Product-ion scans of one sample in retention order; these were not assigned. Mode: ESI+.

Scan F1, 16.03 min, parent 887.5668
* 263.0661 | 1
* 370.2703 | 1
* 461.2555 | 1
* 571.3093 | 1
* 650.4875 | 1
* 671.1473 | 1
* 682.3156 | 1
* 716.1284 | 1
* 772.8646 | 1
* 798.7466 | 1
* 844.4225 | 1
* 884.0978 | 1
* 885.2463 | 1
* 887.5690 | 100

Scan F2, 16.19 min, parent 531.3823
* 175.1403 | 7
* 187.0335 | 8
* 226.9550 | 10
* 262.8626 | 7
* 329.1826 | 8
* 339.2396 | 7
* 357.2975 | 9
* 381.0819 | 8
* 481.7919 | 8
* 487.3607 | 7
* 527.8000 | 7
* 529.2460 | 9
* 529.3939 | 9
* 531.3850 | 100

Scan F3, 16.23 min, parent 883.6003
* 97.0270 | 45
* 112.1239 | 51
* 226.9511 | 45
* 255.9926 | 40
* 299.2564 | 41
* 369.2589 | 100
* 387.2666 | 76
* 388.2791 | 40
* 550.3081 | 40
* 720.7692 | 41
* 734.3841 | 40
* 821.4451 | 44
* 838.8438 | 46
* 883.5901 | 65

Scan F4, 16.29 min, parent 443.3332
* 109.0287 | 5
* 134.9800 | 6
* 163.1420 | 4
* 170.9958 | 5
* 213.1124 | 5
* 234.0344 | 4
* 297.2342 | 5
* 359.1933 | 4
* 373.7130 | 6
* 397.2986 | 4
* 403.2438 | 5
* 410.2847 | 5
* 441.3087 | 10
* 443.3332 | 100

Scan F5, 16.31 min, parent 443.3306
* 191.9407 | 6
* 193.0785 | 6
* 227.9630 | 6
* 308.3441 | 7
* 342.2124 | 6
* 346.3782 | 8
* 346.6858 | 8
* 368.8154 | 7
* 406.7242 | 7
* 409.2640 | 9
* 417.1667 | 6
* 428.0380 | 6
* 441.3031 | 11
* 443.3354 | 100

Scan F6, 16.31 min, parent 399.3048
* 126.1322 | 7
* 144.0774 | 6
* 153.0452 | 6
* 191.2354 | 7
* 203.1803 | 7
* 239.2330 | 7
* 296.2842 | 7
* 305.3075 | 8
* 307.8690 | 10
* 348.1326 | 7
* 370.3000 | 6
* 397.2864 | 6
* 397.7309 | 9
* 399.3068 | 100

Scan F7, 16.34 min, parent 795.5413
* 226.9485 | 5
* 315.0524 | 4
* 315.1760 | 4
* 340.2822 | 4
* 413.2370 | 5
* 494.8600 | 4
* 507.3743 | 5
* 519.2668 | 4
* 530.8417 | 4
* 642.4015 | 5
* 653.5275 | 4
* 739.0749 | 4
* 792.5352 | 4
* 795.5467 | 100

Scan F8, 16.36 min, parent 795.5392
* 181.0614 | 7
* 223.1716 | 7
* 260.9050 | 5
* 271.0878 | 5
* 420.8749 | 5
* 456.2091 | 5
* 467.2432 | 7
* 504.7790 | 5
* 551.5013 | 5
* 634.8724 | 5
* 649.7327 | 5
* 686.8582 | 5
* 751.8789 | 5
* 795.5455 | 100

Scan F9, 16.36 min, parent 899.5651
* 50.0070 | 8
* 96.0846 | 9
* 122.8766 | 7
* 126.0497 | 8
* 158.9588 | 7
* 226.9519 | 7
* 408.1149 | 7
* 418.0622 | 7
* 468.2246 | 8
* 495.0022 | 7
* 839.8272 | 8
* 887.2983 | 10
* 897.5472 | 9
* 899.5668 | 100

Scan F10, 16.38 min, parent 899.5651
* 185.0413 | 6
* 242.9294 | 6
* 381.0323 | 5
* 417.1387 | 8
* 450.7878 | 5
* 540.2151 | 6
* 604.7809 | 5
* 702.2690 | 6
* 724.4575 | 5
* 737.5303 | 6
* 761.4763 | 6
* 887.5825 | 5
* 897.5855 | 9
* 899.5698 | 100

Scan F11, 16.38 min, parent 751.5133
* 158.9617 | 4
* 265.1529 | 4
* 383.0164 | 4
* 421.2464 | 6
* 422.3296 | 5
* 569.2587 | 5
* 570.8792 | 5
* 670.2979 | 5
* 679.2943 | 4
* 691.6287 | 4
* 691.7805 | 4
* 737.7231 | 5
* 748.5891 | 8
* 751.5173 | 100

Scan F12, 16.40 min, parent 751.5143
* 120.9666 | 2
* 145.0466 | 2
* 157.1000 | 2
* 170.1248 | 2
* 237.2208 | 2
* 246.7817 | 2
* 292.9022 | 2
* 306.3168 | 2
* 524.4863 | 3
* 595.7103 | 2
* 605.0348 | 2
* 633.8788 | 2
* 749.0370 | 3
* 751.5145 | 100

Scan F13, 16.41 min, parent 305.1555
* 101.0219 | 8
* 149.0142 | 5
* 150.0339 | 5
* 191.0978 | 5
* 212.0501 | 7
* 219.1369 | 5
* 263.8933 | 6
* 278.8631 | 5
* 282.0731 | 5
* 283.3481 | 5
* 302.9229 | 10
* 303.1350 | 5
* 303.2213 | 8
* 305.1554 | 100

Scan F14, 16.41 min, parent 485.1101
* 82.1152 | 4
* 162.9676 | 4
* 190.0894 | 4
* 220.9882 | 4
* 226.9484 | 3
* 292.0546 | 3
* 373.1050 | 4
* 391.2003 | 3
* 443.1164 | 3
* 461.7688 | 3
* 462.7702 | 3
* 467.2493 | 4
* 467.3242 | 4
* 485.1112 | 100

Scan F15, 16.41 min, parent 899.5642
* 204.0948 | 5
* 205.1910 | 5
* 443.8960 | 5
* 751.2557 | 6
* 753.6853 | 6
* 764.4442 | 5
* 782.3336 | 6
* 806.3591 | 5
* 816.7467 | 5
* 819.2115 | 5
* 851.3545 | 8
* 889.6047 | 5
* 896.6355 | 5
* 899.5695 | 100

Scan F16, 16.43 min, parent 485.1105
* 199.0225 | 1
* 220.9880 | 1
* 227.9538 | 1
* 249.2547 | 2
* 261.0523 | 1
* 275.0009 | 1
* 301.1723 | 2
* 339.0346 | 2
* 376.8858 | 1
* 414.9821 | 1
* 444.2295 | 1
* 482.3779 | 2
* 483.3057 | 1
* 485.1129 | 100

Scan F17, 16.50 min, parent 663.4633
* 73.0160 | 4
* 215.9369 | 3
* 224.1146 | 3
* 246.1253 | 3
* 374.2805 | 2
* 376.1828 | 3
* 458.8773 | 2
* 546.7845 | 2
* 573.7779 | 3
* 575.8585 | 2
* 591.6555 | 2
* 654.6412 | 2
* 661.5402 | 2
* 663.4658 | 100

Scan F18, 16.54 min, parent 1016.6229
* 213.1531 | 8
* 227.9632 | 8
* 371.3044 | 7
* 393.1834 | 8
* 405.8620 | 7
* 690.3728 | 8
* 749.3591 | 7
* 800.4813 | 7
* 810.9444 | 10
* 887.5544 | 13
* 903.5291 | 7
* 932.0596 | 7
* 1013.6404 | 11
* 1016.6284 | 100

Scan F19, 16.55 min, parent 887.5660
* 104.1384 | 2
* 226.9396 | 1
* 359.2008 | 1
* 374.2978 | 4
* 395.3016 | 1
* 441.1413 | 1
* 488.3069 | 1
* 571.2849 | 2
* 684.1218 | 2
* 690.2419 | 1
* 725.8454 | 1
* 770.7312 | 1
* 869.4536 | 1
* 887.5692 | 100

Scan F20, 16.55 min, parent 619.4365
* 125.0060 | 6
* 252.2682 | 5
* 252.9768 | 5
* 268.9649 | 5
* 334.2339 | 12
* 335.2344 | 5
* 365.1476 | 5
* 531.7640 | 5
* 543.7458 | 5
* 549.2969 | 5
* 563.2812 | 6
* 615.4441 | 6
* 617.3021 | 6
* 619.4384 | 100

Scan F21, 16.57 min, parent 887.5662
* 226.9484 | 1
* 374.3015 | 2
* 375.3213 | 1
* 416.3220 | 1
* 460.3419 | 1
* 645.3547 | 2
* 755.1841 | 1
* 760.1257 | 1
* 814.5535 | 2
* 820.2496 | 1
* 820.5688 | 1
* 846.3625 | 1
* 878.2854 | 1
* 887.5717 | 100

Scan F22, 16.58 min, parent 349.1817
* 95.0843 | 8
* 137.1299 | 7
* 161.1296 | 8
* 163.1446 | 8
* 204.9433 | 9
* 207.2062 | 7
* 225.1920 | 9
* 233.1870 | 8
* 253.1479 | 9
* 269.0401 | 7
* 317.2680 | 9
* 327.8523 | 7
* 335.2932 | 26
* 349.1821 | 100

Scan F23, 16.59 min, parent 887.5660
* 158.9139 | 2
* 299.2516 | 2
* 339.9406 | 1
* 374.3079 | 2
* 449.1617 | 1
* 609.5964 | 2
* 645.3305 | 3
* 702.3789 | 2
* 815.4957 | 1
* 823.5068 | 1
* 847.1087 | 2
* 870.6505 | 2
* 877.3408 | 2
* 887.5704 | 100

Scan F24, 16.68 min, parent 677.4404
* 95.0822 | 9
* 173.0728 | 8
* 184.8840 | 8
* 216.9823 | 8
* 243.0127 | 7
* 262.0534 | 9
* 270.9888 | 8
* 320.7441 | 10
* 518.4954 | 8
* 525.3752 | 8
* 542.2840 | 9
* 577.3498 | 8
* 660.4138 | 8
* 677.4456 | 100

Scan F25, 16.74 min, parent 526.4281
* 133.0834 | 40
* 158.9589 | 52
* 178.1216 | 31
* 184.8894 | 26
* 185.8812 | 28
* 259.1135 | 30
* 298.9829 | 28
* 327.1952 | 30
* 364.8466 | 29
* 443.3255 | 30
* 457.3140 | 33
* 509.4115 | 53
* 510.4120 | 27
* 526.4218 | 100

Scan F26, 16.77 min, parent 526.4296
* 117.0843 | 43
* 128.9556 | 43
* 197.1517 | 44
* 203.1833 | 42
* 207.1145 | 40
* 261.0207 | 41
* 308.1663 | 43
* 414.2251 | 43
* 489.3061 | 43
* 509.4071 | 85
* 509.4492 | 43
* 510.4021 | 74
* 524.4505 | 47
* 526.4248 | 100

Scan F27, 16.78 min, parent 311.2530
* 191.1664 | 7
* 207.0310 | 7
* 211.2015 | 6
* 224.0549 | 8
* 254.0950 | 6
* 272.2878 | 6
* 275.2385 | 6
* 294.2455 | 6
* 299.0964 | 7
* 309.1235 | 14
* 309.2007 | 6
* 311.2547 | 100

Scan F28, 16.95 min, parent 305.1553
* 91.9163 | 2
* 153.9524 | 2
* 222.9405 | 2
* 243.1025 | 2
* 249.1194 | 3
* 249.9085 | 2
* 252.1001 | 2
* 266.1449 | 2
* 266.7915 | 2
* 288.1624 | 2
* 302.2335 | 2
* 303.1468 | 2
* 303.2274 | 3
* 305.1565 | 100

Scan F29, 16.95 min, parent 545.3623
* 175.1297 | 13
* 243.0777 | 8
* 282.2867 | 13
* 299.9127 | 8
* 301.1268 | 10
* 306.2084 | 12
* 368.1920 | 8
* 387.3396 | 8
* 461.7553 | 8
* 481.2809 | 8
* 505.8513 | 9
* 542.4353 | 8
* 542.8307 | 12
* 545.3628 | 100

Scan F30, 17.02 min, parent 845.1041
* 158.9593 | 7
* 226.9448 | 6
* 249.1421 | 9
* 377.3351 | 8
* 394.2816 | 6
* 439.2083 | 6
* 511.1219 | 7
* 625.8774 | 6
* 649.4994 | 7
* 664.4623 | 7
* 706.0880 | 7
* 719.6871 | 6
* 843.5107 | 7
* 845.1136 | 100

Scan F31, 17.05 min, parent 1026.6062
* 279.1728 | 56
* 310.1787 | 72
* 328.1869 | 58
* 338.1601 | 76
* 339.2627 | 67
* 342.2129 | 56
* 347.2016 | 56
* 448.2771 | 58
* 470.2683 | 74
* 544.2337 | 58
* 640.0032 | 56
* 816.5547 | 62
* 928.1086 | 64
* 1026.6154 | 100

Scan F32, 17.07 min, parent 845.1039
* 159.9694 | 9
* 226.9501 | 12
* 289.1941 | 8
* 299.2578 | 8
* 301.1379 | 10
* 313.2685 | 8
* 499.1992 | 11
* 602.9507 | 9
* 616.5153 | 8
* 666.4479 | 9
* 677.4943 | 11
* 699.2488 | 9
* 843.1102 | 8
* 845.1072 | 100

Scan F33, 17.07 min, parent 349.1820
* 168.1652 | 6
* 213.9352 | 6
* 251.1973 | 7
* 293.2973 | 6
* 301.2173 | 7
* 347.2602 | 8
* 349.1825 | 100

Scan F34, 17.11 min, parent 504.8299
* 195.1746 | 29
* 199.1801 | 48
* 215.1050 | 27
* 227.1747 | 63
* 324.2155 | 100
* 326.2431 | 30
* 328.1909 | 36
* 427.3154 | 28
* 441.2702 | 46
* 455.3037 | 34
* 467.7876 | 23
* 490.8309 | 27
* 491.3378 | 29
* 504.8326 | 49

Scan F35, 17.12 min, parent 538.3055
* 132.1003 | 27
* 252.8691 | 27
* 282.2763 | 29
* 299.2655 | 30
* 366.2513 | 30
* 402.1333 | 26
* 404.1674 | 26
* 498.2884 | 38
* 535.3646 | 31
* 535.4041 | 25
* 535.7859 | 33
* 536.3063 | 36
* 536.4003 | 26
* 538.3019 | 100

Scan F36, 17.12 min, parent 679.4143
* 108.9829 | 7
* 139.0782 | 5
* 150.0608 | 5
* 309.1346 | 5
* 515.8073 | 6
* 558.4683 | 5
* 568.2330 | 5
* 612.6671 | 5
* 636.3670 | 5
* 645.4672 | 5
* 675.5328 | 6
* 677.4230 | 7
* 677.4655 | 8
* 679.4160 | 100

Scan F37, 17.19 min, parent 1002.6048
* 213.1646 | 29
* 245.1824 | 30
* 324.2123 | 30
* 342.2125 | 25
* 360.2139 | 32
* 391.2910 | 25
* 395.2602 | 21
* 437.3096 | 51
* 441.2740 | 59
* 455.3144 | 45
* 553.2473 | 40
* 554.2525 | 21
* 568.3982 | 40
* 1002.6124 | 100

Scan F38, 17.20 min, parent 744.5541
* 134.1510 | 11
* 152.8138 | 11
* 200.9564 | 12
* 217.1044 | 100
* 218.1027 | 26
* 324.3309 | 16
* 550.5126 | 17
* 550.5359 | 15
* 561.4887 | 21
* 568.5167 | 13
* 568.5250 | 12
* 569.5330 | 18
* 570.5342 | 11
* 744.5556 | 16

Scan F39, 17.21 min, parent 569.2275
* 158.9665 | 8
* 179.1113 | 7
* 226.9482 | 7
* 232.9759 | 9
* 267.1139 | 7
* 294.9452 | 9
* 304.2582 | 7
* 334.0473 | 8
* 362.9232 | 13
* 397.1675 | 10
* 417.7769 | 9
* 430.9145 | 11
* 534.8204 | 9
* 569.2305 | 100

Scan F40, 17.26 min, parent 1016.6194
* 226.9477 | 10
* 265.9601 | 10
* 291.1572 | 10
* 335.1574 | 9
* 405.2682 | 9
* 456.3144 | 10
* 463.2625 | 16
* 541.4085 | 10
* 679.3990 | 9
* 687.4360 | 11
* 935.3973 | 10
* 1011.7642 | 10
* 1013.5567 | 9
* 1016.6275 | 100

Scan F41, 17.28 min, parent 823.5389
* 158.9620 | 10
* 203.9497 | 10
* 263.1210 | 12
* 280.9942 | 9
* 300.2439 | 11
* 516.9103 | 10
* 566.5571 | 9
* 601.1290 | 9
* 620.4304 | 17
* 685.4489 | 9
* 694.1474 | 9
* 805.9686 | 10
* 819.5073 | 10
* 823.5383 | 100

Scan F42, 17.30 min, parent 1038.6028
* 226.9493 | 12
* 557.3493 | 12
* 579.3627 | 12
* 728.7596 | 9
* 830.4039 | 10
* 863.8221 | 10
* 1020.5749 | 11
* 1020.6185 | 11
* 1021.5773 | 10
* 1031.6367 | 9
* 1033.6566 | 13
* 1036.6406 | 14
* 1037.0869 | 9
* 1038.6067 | 100

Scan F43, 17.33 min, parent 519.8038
* 82.0015 | 8
* 93.0686 | 9
* 217.1082 | 9
* 229.1030 | 8
* 337.8552 | 7
* 350.2371 | 7
* 379.2811 | 9
* 418.2969 | 7
* 452.7241 | 11
* 476.2464 | 11
* 490.3222 | 8
* 497.9809 | 7
* 502.3164 | 12
* 519.8018 | 100

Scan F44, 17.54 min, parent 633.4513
* 51.9868 | 11
* 129.1296 | 9
* 165.1361 | 8
* 225.0903 | 11
* 226.9541 | 20
* 229.0553 | 9
* 370.2657 | 8
* 430.9132 | 10
* 441.2458 | 9
* 489.0020 | 9
* 506.0404 | 10
* 576.2798 | 9
* 614.3188 | 9
* 633.4503 | 100

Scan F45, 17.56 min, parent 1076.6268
* 137.1272 | 7
* 200.9618 | 9
* 226.9539 | 17
* 415.3096 | 15
* 521.8951 | 7
* 559.5215 | 7
* 665.4765 | 7
* 666.4661 | 8
* 733.8665 | 7
* 734.4758 | 13
* 766.6901 | 8
* 945.9083 | 7
* 1052.5646 | 7
* 1076.6324 | 100

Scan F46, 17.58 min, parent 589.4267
* 150.1216 | 6
* 173.0774 | 30
* 194.9497 | 7
* 226.9453 | 6
* 317.1044 | 6
* 333.9342 | 6
* 388.8535 | 7
* 477.4900 | 7
* 477.5596 | 6
* 581.4222 | 6
* 585.8700 | 9
* 587.3950 | 8
* 587.5319 | 6
* 589.4259 | 100

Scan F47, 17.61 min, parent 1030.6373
* 158.9590 | 8
* 201.1200 | 6
* 216.9186 | 9
* 244.9372 | 7
* 265.9731 | 7
* 395.2655 | 6
* 415.2215 | 7
* 501.7640 | 7
* 518.8944 | 6
* 562.8839 | 7
* 610.1812 | 7
* 620.4455 | 6
* 1028.6749 | 9
* 1030.6342 | 100

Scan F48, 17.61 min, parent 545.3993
* 105.0686 | 8
* 215.1013 | 6
* 226.9513 | 4
* 257.1119 | 5
* 282.2675 | 5
* 344.0372 | 5
* 356.0950 | 5
* 368.3872 | 5
* 503.3391 | 6
* 542.7975 | 21
* 543.3085 | 5
* 543.3634 | 5
* 543.8177 | 6
* 545.3985 | 100

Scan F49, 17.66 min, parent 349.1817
* 187.8790 | 4
* 187.9009 | 5
* 232.9704 | 4
* 347.1850 | 7
* 347.2610 | 4
* 349.1835 | 100

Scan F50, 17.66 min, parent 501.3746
* 102.0533 | 4
* 130.0475 | 4
* 139.1325 | 6
* 147.1182 | 6
* 226.9512 | 11
* 229.1160 | 4
* 285.1442 | 4
* 310.2386 | 7
* 396.2487 | 4
* 396.7719 | 5
* 427.2580 | 7
* 481.3921 | 4
* 499.4036 | 6
* 501.3750 | 100

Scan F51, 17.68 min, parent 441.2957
* 194.1149 | 5
* 209.1625 | 6
* 223.1037 | 5
* 226.9493 | 5
* 255.9940 | 5
* 265.9677 | 5
* 331.2351 | 7
* 385.2928 | 5
* 392.8925 | 5
* 399.2177 | 6
* 421.3408 | 5
* 438.8047 | 6
* 439.3702 | 5
* 441.2979 | 100

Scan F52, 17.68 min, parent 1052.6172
* 226.9553 | 10
* 267.0985 | 9
* 470.3470 | 7
* 588.5590 | 7
* 629.4541 | 7
* 647.5291 | 7
* 701.3869 | 7
* 710.4504 | 7
* 751.4986 | 7
* 955.6038 | 7
* 1034.5575 | 8
* 1034.6230 | 7
* 1035.6205 | 8
* 1052.6313 | 100

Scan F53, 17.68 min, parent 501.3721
* 92.9616 | 4
* 155.0071 | 4
* 163.1476 | 4
* 190.9940 | 4
* 201.1196 | 6
* 226.9511 | 6
* 227.0992 | 4
* 338.2291 | 6
* 413.2424 | 5
* 427.2781 | 4
* 433.8033 | 4
* 456.2654 | 4
* 472.2094 | 4
* 501.3772 | 100

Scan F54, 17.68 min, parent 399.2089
* 95.0885 | 6
* 122.9497 | 7
* 129.9818 | 6
* 152.0722 | 5
* 155.0666 | 6
* 158.9672 | 6
* 189.1664 | 6
* 265.1633 | 6
* 320.3108 | 7
* 357.2091 | 6
* 381.3541 | 6
* 397.2548 | 6
* 397.3236 | 10
* 399.2100 | 100

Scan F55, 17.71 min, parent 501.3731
* 122.1032 | 7
* 137.0924 | 6
* 252.8689 | 5
* 312.7705 | 5
* 328.1979 | 6
* 337.1537 | 6
* 394.3125 | 5
* 423.2752 | 5
* 427.2394 | 6
* 441.2906 | 5
* 467.3586 | 7
* 498.3655 | 6
* 499.3267 | 7
* 501.3714 | 100

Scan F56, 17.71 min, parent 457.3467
* 147.1226 | 5
* 172.0096 | 5
* 187.0691 | 5
* 244.0969 | 5
* 251.8129 | 5
* 280.3374 | 5
* 320.9867 | 6
* 438.4237 | 6
* 450.7111 | 8
* 454.2972 | 6
* 455.2748 | 17
* 455.3238 | 6
* 455.4306 | 7
* 457.3493 | 100

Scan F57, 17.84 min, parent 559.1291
* 133.8626 | 4
* 141.0280 | 4
* 203.0633 | 4
* 284.2089 | 4
* 406.3537 | 4
* 495.5181 | 4
* 515.8281 | 5
* 537.4361 | 4
* 552.9767 | 4
* 555.7979 | 4
* 555.8824 | 4
* 556.3010 | 4
* 557.3193 | 4
* 559.1288 | 100

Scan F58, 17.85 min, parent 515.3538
* 139.0706 | 7
* 154.1572 | 9
* 158.1340 | 7
* 191.0642 | 7
* 199.1783 | 10
* 201.1223 | 12
* 202.0633 | 7
* 210.1957 | 7
* 314.1651 | 8
* 351.2243 | 7
* 447.8112 | 7
* 491.3268 | 7
* 513.3781 | 11
* 515.3530 | 100

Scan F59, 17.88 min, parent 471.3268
* 140.0631 | 7
* 198.1080 | 6
* 290.9157 | 6
* 332.8363 | 6
* 374.1585 | 6
* 415.3062 | 6
* 418.0405 | 6
* 425.0857 | 6
* 430.1193 | 5
* 465.2647 | 6
* 467.7796 | 7
* 469.0978 | 6
* 469.3224 | 6
* 471.3257 | 100

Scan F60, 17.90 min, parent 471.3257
* 259.1107 | 7
* 305.0260 | 6
* 323.8210 | 5
* 353.2878 | 5
* 396.8662 | 5
* 401.9498 | 5
* 444.5339 | 5
* 444.8781 | 5
* 467.8065 | 5
* 468.8231 | 6
* 469.2800 | 6
* 469.3329 | 12
* 469.4220 | 9
* 471.3290 | 100

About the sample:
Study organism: Microbial and fungal isolates from lichen
Mass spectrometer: maXis
Material: agar culture extract
Study: Lichen isolates
MassIVE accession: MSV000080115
